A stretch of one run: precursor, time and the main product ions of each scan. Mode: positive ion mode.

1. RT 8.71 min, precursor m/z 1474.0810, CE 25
x = { 86.0968, 184.0729, 718.5367, 756.5524, 1474.0811 };
I = { 4, 100, 11, 11, 4 };

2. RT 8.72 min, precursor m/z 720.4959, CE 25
x = { 184.0729, 185.0765, 186.0775 };
I = { 100, 22, 8 };

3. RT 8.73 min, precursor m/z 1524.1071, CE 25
x = { 86.0968, 184.0729, 718.5369, 806.5681, 1524.0957 };
I = { 4, 100, 12, 12, 4 };

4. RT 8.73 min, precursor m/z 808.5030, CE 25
x = { 86.0968, 184.0729, 185.0765, 186.0775 };
I = { 4, 100, 17, 6 };

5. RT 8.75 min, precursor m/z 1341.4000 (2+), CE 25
x = { 183.1490, 211.1436, 310.2118, 315.1808, 373.2803, 381.2489, 438.2688, 537.3356, 559.3589, 636.4069, 650.4218, 763.5057, 862.5742, 933.6100 };
I = { 58, 92, 100, 49, 61, 58, 42, 69, 63, 49, 56, 77, 54, 55 };

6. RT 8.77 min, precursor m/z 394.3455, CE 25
x = { 301.8524, 394.3459 };
I = { 1, 100 };

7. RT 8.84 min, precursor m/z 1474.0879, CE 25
x = { 86.0967, 184.0729, 718.5372, 756.5526, 1474.0828 };
I = { 4, 100, 9, 9, 4 };

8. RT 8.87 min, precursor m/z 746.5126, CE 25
x = { 86.0968, 184.0728, 185.0764, 186.0774 };
I = { 3, 100, 26, 10 };

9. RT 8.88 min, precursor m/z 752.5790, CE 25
x = { 86.0968, 146.9815, 184.0729, 547.4708, 569.4526, 693.4449 };
I = { 8, 13, 100, 5, 22, 11 };

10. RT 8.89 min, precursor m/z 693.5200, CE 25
x = { 146.9815, 184.0729, 185.0765, 186.0774, 569.4534 };
I = { 4, 100, 21, 7, 4 };

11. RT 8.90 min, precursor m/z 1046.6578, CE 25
x = { 884.6050, 1046.6566 };
I = { 11, 100 };

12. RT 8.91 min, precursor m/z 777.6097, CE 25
x = { 184.0729, 636.5058, 777.6099 };
I = { 100, 4, 10 };

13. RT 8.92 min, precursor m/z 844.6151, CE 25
x = { 184.0729, 252.2680, 264.2679, 282.2785, 490.4967, 502.4973, 504.5130, 520.5078, 844.6129 };
I = { 39, 10, 100, 9, 4, 14, 7, 17, 28 };

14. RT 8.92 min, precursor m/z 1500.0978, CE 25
x = { 86.0968, 184.0728, 718.5376, 744.5519, 756.5520, 782.5709, 1500.0963 };
I = { 4, 100, 5, 6, 6, 5, 4 };

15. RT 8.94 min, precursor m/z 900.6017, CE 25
x = { 738.5500, 900.5998 };
I = { 1, 100 };

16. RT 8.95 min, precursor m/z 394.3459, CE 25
x = { 394.3458 };
I = { 100 };

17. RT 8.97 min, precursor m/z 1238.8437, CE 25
x = { 86.0970, 184.0737, 219.1743, 221.1172, 259.1689, 691.3453, 729.4028, 747.4059, 803.4673, 857.4001, 859.5316, 913.4639, 915.5968, 1238.8420 };
I = { 4, 5, 7, 5, 100, 5, 4, 6, 7, 8, 4, 4, 5, 43 };

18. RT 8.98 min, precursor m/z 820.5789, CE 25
x = { 86.0968, 184.0729, 339.2888, 820.5880 };
I = { 5, 100, 17, 5 };

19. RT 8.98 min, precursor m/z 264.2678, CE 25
x = { 82.0655, 264.2679 };
I = { 1, 100 };

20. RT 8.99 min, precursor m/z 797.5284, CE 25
x = { 120.9661, 184.0729, 185.0765, 186.0775, 195.0025, 339.2888, 441.2364, 459.2472, 797.5285 };
I = { 5, 39, 12, 8, 3, 20, 7, 100, 13 };

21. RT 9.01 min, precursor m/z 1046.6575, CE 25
x = { 884.6044, 1046.6569 };
I = { 10, 100 };

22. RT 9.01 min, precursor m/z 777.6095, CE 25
x = { 86.0968, 184.0729, 185.0765, 777.5991 };
I = { 4, 100, 7, 6 };

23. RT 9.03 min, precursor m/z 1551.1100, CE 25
x = { 86.0968, 184.0728, 185.0764, 744.5530, 745.5563, 806.5675, 807.5709 };
I = { 4, 100, 6, 6, 5, 5, 6 };

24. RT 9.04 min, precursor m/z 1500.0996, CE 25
x = { 86.0968, 184.0729, 744.5517, 756.5516, 1500.1062 };
I = { 4, 100, 9, 8, 4 };

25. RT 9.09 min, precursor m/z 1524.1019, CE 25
x = { 86.0968, 184.0729, 185.0765, 718.5386, 806.5677 };
I = { 4, 100, 4, 7, 8 };

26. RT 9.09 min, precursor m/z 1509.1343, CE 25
x = { 86.0968, 184.0728, 703.5732, 806.5676 };
I = { 3, 100, 5, 9 };

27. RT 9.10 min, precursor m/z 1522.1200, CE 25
x = { 86.0968, 104.1072, 184.0729, 185.0765, 198.0886, 716.5571, 806.5674, 1522.1025 };
I = { 6, 4, 100, 5, 4, 8, 5, 3 };

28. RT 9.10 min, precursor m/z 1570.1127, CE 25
x = { 86.0968, 184.0729, 764.5576, 806.5678 };
I = { 4, 100, 10, 11 };

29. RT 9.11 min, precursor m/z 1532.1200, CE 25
x = { 86.0968, 184.0730, 542.4899, 543.4932, 645.4838, 646.4873, 666.4821, 667.4856, 725.5553, 726.5584, 769.4757, 770.4796, 828.5494, 829.5524 };
I = { 43, 44, 79, 52, 53, 44, 100, 69, 95, 82, 30, 31, 52, 60 };

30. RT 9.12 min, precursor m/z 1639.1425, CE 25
x = { 86.0968, 184.0728, 185.0764, 806.5679, 807.5709, 832.5833, 833.5868 };
I = { 4, 100, 6, 6, 6, 6, 6 };

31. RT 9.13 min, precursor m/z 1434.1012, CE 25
x = { 86.0968, 104.1072, 184.0729, 185.0765, 378.9869, 438.0606, 703.5730, 730.5364, 731.5400 };
I = { 5, 4, 100, 7, 3, 6, 3, 3, 3 };

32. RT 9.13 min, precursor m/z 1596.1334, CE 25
x = { 86.0968, 184.0729, 764.5577, 832.5833 };
I = { 4, 100, 8, 9 };

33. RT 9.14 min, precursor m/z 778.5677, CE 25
x = { 86.0968, 184.0729, 595.4683, 778.5693 };
I = { 4, 100, 3, 6 };

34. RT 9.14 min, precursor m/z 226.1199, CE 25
x = { 86.0968, 124.9998, 184.0729, 226.1198 };
I = { 8, 5, 100, 55 };

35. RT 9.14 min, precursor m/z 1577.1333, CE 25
x = { 86.0968, 184.0729, 185.0765, 770.5672, 771.5712, 806.5682, 807.5701 };
I = { 4, 100, 6, 4, 4, 5, 5 };

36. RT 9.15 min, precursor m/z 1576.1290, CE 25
x = { 86.0968, 184.0728, 744.5511, 770.5678, 806.5677, 832.5833 };
I = { 4, 100, 4, 8, 9, 4 };

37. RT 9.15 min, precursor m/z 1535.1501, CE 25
x = { 86.0968, 184.0728, 703.5735, 832.5833 };
I = { 3, 100, 4, 8 };

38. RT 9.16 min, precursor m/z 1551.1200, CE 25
x = { 86.0968, 184.0728, 185.0765, 744.5528, 745.5547, 806.5668, 807.5718, 1551.1147 };
I = { 4, 100, 7, 5, 4, 4, 5, 3 };

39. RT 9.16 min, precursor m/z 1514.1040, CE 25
x = { 86.0968, 184.0728, 185.0765, 706.5372, 707.5406, 807.5714, 808.5755, 1514.1060 };
I = { 4, 100, 12, 4, 5, 6, 4, 3 };

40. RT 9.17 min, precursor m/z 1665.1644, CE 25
x = { 86.0968, 184.0728, 185.0765, 832.5831, 833.5867 };
I = { 4, 100, 6, 12, 12 };

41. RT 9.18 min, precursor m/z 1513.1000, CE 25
x = { 86.0968, 184.0728, 185.0764, 706.5370, 707.5405, 806.5682, 807.5712 };
I = { 4, 100, 7, 6, 5, 5, 6 };

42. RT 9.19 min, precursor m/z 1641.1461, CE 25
x = { 86.0968, 184.0728, 185.0764, 186.0774, 807.5696, 808.5765, 833.5862, 834.5914 };
I = { 4, 100, 13, 4, 4, 5, 6, 4 };

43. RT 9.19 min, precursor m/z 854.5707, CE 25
x = { 86.0968, 146.9815, 184.0730, 577.5176, 649.5178, 671.4997, 795.4918, 854.5649 };
I = { 16, 29, 17, 11, 10, 100, 41, 32 };

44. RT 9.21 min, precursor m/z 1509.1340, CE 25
x = { 86.0968, 184.0729, 703.5734, 806.5677 };
I = { 3, 100, 4, 9 };

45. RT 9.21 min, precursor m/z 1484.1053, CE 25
x = { 86.0968, 184.0729, 185.0766, 198.0886, 706.5370, 778.5737, 1484.1014 };
I = { 5, 100, 4, 3, 7, 11, 4 };

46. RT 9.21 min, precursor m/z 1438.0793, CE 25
x = { 86.0968, 184.0728, 706.5371, 732.5526, 1438.0831 };
I = { 3, 100, 12, 12, 4 };

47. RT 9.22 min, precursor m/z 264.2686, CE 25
x = { 82.0655, 264.2679 };
I = { 2, 100 };

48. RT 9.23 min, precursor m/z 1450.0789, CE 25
x = { 86.0968, 184.0729, 706.5368, 744.5537, 1450.0830 };
I = { 4, 100, 10, 10, 5 };

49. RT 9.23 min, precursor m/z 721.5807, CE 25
x = { 86.0968, 184.0729, 185.0766, 721.5810 };
I = { 3, 100, 3, 3 };

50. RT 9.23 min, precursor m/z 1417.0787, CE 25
x = { 86.0968, 184.0729, 185.0765, 186.0775, 707.5405, 708.5438, 709.5466, 710.5486, 1417.0846 };
I = { 4, 100, 23, 16, 5, 9, 9, 6, 9 };

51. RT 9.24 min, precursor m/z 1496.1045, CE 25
x = { 86.0968, 184.0729, 706.5370, 790.5729 };
I = { 4, 100, 10, 10 };

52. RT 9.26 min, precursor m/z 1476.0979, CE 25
x = { 86.0968, 184.0729, 706.5370, 732.5524, 744.5538, 770.5685, 1476.0973 };
I = { 4, 100, 7, 4, 4, 8, 4 };

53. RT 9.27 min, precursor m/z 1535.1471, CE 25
x = { 86.0968, 184.0729, 703.5732, 832.5836 };
I = { 4, 100, 5, 9 };

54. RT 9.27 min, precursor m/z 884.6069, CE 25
x = { 86.0968, 184.0730, 283.0182, 722.5515, 884.6042 };
I = { 1, 13, 1, 1, 100 };

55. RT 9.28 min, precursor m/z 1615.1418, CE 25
x = { 86.0968, 184.0729, 185.0764, 782.5674, 783.5708, 832.5841, 833.5872 };
I = { 5, 100, 6, 6, 5, 5, 6 };

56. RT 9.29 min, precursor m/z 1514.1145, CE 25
x = { 86.0968, 184.0729, 732.5526, 782.5677, 1514.1127 };
I = { 4, 100, 10, 11, 4 };

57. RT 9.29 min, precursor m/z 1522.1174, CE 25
x = { 86.0968, 184.0729, 732.5526, 790.5727, 1522.1208 };
I = { 4, 100, 12, 11, 3 };

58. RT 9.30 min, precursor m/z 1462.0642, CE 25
x = { 86.0968, 184.0730, 185.0766, 198.0887, 732.5530, 733.5562 };
I = { 5, 100, 6, 3, 5, 4 };

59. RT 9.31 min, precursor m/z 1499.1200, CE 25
x = { 86.0968, 184.0728, 185.0765, 732.5527, 733.5559, 766.5726, 767.5762, 1499.1215 };
I = { 3, 100, 7, 5, 4, 8, 8, 3 };

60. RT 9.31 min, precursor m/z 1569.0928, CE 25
x = { 184.0729, 185.0765, 732.5524, 733.5560 };
I = { 100, 7, 13, 8 };

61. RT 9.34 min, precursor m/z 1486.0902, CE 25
x = { 86.0968, 146.9815, 184.0730, 198.0886, 549.4869, 571.4685, 695.4611, 746.5684, 754.5344, 1486.0811 };
I = { 16, 36, 32, 5, 15, 48, 45, 3, 100, 8 };

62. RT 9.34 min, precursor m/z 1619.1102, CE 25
x = { 184.0729, 732.5522 };
I = { 100, 23 };

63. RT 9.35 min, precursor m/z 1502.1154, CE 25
x = { 86.0968, 184.0729, 732.5527, 770.5699, 1502.1147 };
I = { 3, 100, 10, 10, 4 };

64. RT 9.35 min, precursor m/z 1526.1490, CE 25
x = { 86.0968, 184.0729, 185.0765, 732.5526, 733.5563, 792.5882, 793.5924, 794.5914, 1526.1345 };
I = { 4, 100, 10, 3, 4, 3, 6, 5, 3 };

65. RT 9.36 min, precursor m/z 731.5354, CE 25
x = { 184.0729, 185.0765 };
I = { 100, 6 };

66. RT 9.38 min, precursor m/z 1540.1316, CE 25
x = { 86.0968, 184.0729, 732.5526, 758.5679, 782.5674, 808.5829, 1540.1274 };
I = { 4, 100, 6, 5, 5, 6, 3 };

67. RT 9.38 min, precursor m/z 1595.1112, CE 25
x = { 184.0729, 732.5522 };
I = { 100, 22 };

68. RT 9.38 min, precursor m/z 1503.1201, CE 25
x = { 86.0968, 184.0729, 185.0765, 732.5527, 733.5557, 770.5705, 771.5735, 1503.1171 };
I = { 3, 100, 7, 6, 6, 6, 6, 4 };

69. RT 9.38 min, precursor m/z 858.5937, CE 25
x = { 86.0968, 184.0729, 858.5995 };
I = { 4, 100, 5 };

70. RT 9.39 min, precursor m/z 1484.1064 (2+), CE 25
x = { 86.0968, 184.0730, 198.0887, 476.3119, 478.3280, 732.5523, 751.5409, 752.0289, 752.5565, 1117.8035, 1118.2987 };
I = { 9, 100, 9, 6, 5, 14, 4, 4, 13, 8, 9 };

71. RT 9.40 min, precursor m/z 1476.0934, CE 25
x = { 86.0968, 184.0729, 198.0886, 476.3130, 478.3284, 732.5524, 744.5532, 1476.0892 };
I = { 7, 100, 7, 7, 3, 10, 9, 8 };

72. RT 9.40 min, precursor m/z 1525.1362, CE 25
x = { 86.0968, 184.0729, 185.0765, 732.5527, 733.5566, 792.5885, 793.5920 };
I = { 4, 100, 7, 4, 3, 6, 7 };

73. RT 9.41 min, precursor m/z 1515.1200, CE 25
x = { 86.0968, 184.0729, 185.0765, 732.5529, 733.5562, 782.5680, 783.5714, 1515.1172 };
I = { 4, 100, 6, 7, 6, 6, 7, 4 };

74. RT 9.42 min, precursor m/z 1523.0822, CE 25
x = { 86.0968, 184.0729, 185.0766, 732.5522, 758.5674, 759.5712 };
I = { 3, 100, 6, 3, 8, 8 };

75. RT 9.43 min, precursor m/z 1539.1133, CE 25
x = { 86.0968, 146.9816, 184.0730, 732.5526, 758.5684, 780.5508, 781.5543, 782.5675 };
I = { 6, 3, 100, 3, 5, 4, 4, 6 };

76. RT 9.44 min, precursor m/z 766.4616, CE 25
x = { 86.0968, 184.0729, 625.5095, 766.4564 };
I = { 3, 100, 17, 24 };

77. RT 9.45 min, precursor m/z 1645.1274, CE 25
x = { 184.0729, 758.5679 };
I = { 100, 18 };

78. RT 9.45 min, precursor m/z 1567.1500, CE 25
x = { 86.0968, 184.0728, 185.0765, 758.5682, 759.5716, 808.5839, 809.5870 };
I = { 4, 100, 7, 5, 5, 5, 5 };

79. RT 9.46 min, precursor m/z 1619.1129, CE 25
x = { 86.0968, 184.0729, 185.0766, 732.5521, 810.5908 };
I = { 3, 100, 7, 11, 3 };

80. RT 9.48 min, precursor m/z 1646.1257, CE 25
x = { 184.0730, 185.0765, 758.5676, 759.5711 };
I = { 100, 6, 11, 9 };

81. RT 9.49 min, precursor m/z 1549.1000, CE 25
x = { 184.0729, 185.0765, 758.5679, 759.5714 };
I = { 100, 6, 11, 10 };

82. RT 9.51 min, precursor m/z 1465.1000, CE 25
x = { 86.0968, 184.0729, 185.0765, 732.5527, 733.5559, 1465.1014 };
I = { 3, 100, 7, 13, 13, 5 };

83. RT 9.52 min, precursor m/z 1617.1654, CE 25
x = { 86.0968, 184.0730, 185.0766, 808.5837, 809.5868 };
I = { 4, 100, 6, 10, 11 };

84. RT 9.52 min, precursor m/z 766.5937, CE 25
x = { 184.0729, 577.5183, 625.5113, 766.5875 };
I = { 100, 6, 7, 4 };

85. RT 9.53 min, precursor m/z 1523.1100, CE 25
x = { 86.0968, 184.0729, 185.0766, 732.5528, 733.5562, 790.5729, 791.5766 };
I = { 3, 100, 7, 8, 7, 4, 5 };

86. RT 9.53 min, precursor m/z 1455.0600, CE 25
x = { 184.0729, 185.0765, 732.5526, 733.5560 };
I = { 100, 9, 10, 11 };

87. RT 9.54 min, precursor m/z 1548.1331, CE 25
x = { 86.0968, 184.0729, 758.5679, 790.5729 };
I = { 4, 100, 13, 11 };

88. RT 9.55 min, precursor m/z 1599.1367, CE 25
x = { 86.0968, 184.0729, 185.0765, 790.5729, 791.5765, 808.5837, 809.5870 };
I = { 4, 100, 6, 5, 5, 6, 7 };

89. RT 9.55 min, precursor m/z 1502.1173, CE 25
x = { 86.0968, 184.0730, 185.0765, 198.0887, 732.5530, 770.5715, 780.5493, 782.5669, 1502.1221 };
I = { 6, 100, 4, 4, 4, 4, 5, 3, 6 };

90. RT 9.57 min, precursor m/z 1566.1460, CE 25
x = { 86.0968, 184.0729, 758.5677, 808.5836, 1566.1451 };
I = { 4, 100, 10, 10, 4 };

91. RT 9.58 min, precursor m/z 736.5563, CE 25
x = { 86.0968, 184.0729, 185.0765, 186.0774 };
I = { 3, 100, 11, 12 };

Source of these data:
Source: Homo sapiens
Acquired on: ABI Sciex 6600 TripleTOF
Material: Cultured cells
Strain: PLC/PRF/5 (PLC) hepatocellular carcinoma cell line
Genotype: circLARP2 knockout
Run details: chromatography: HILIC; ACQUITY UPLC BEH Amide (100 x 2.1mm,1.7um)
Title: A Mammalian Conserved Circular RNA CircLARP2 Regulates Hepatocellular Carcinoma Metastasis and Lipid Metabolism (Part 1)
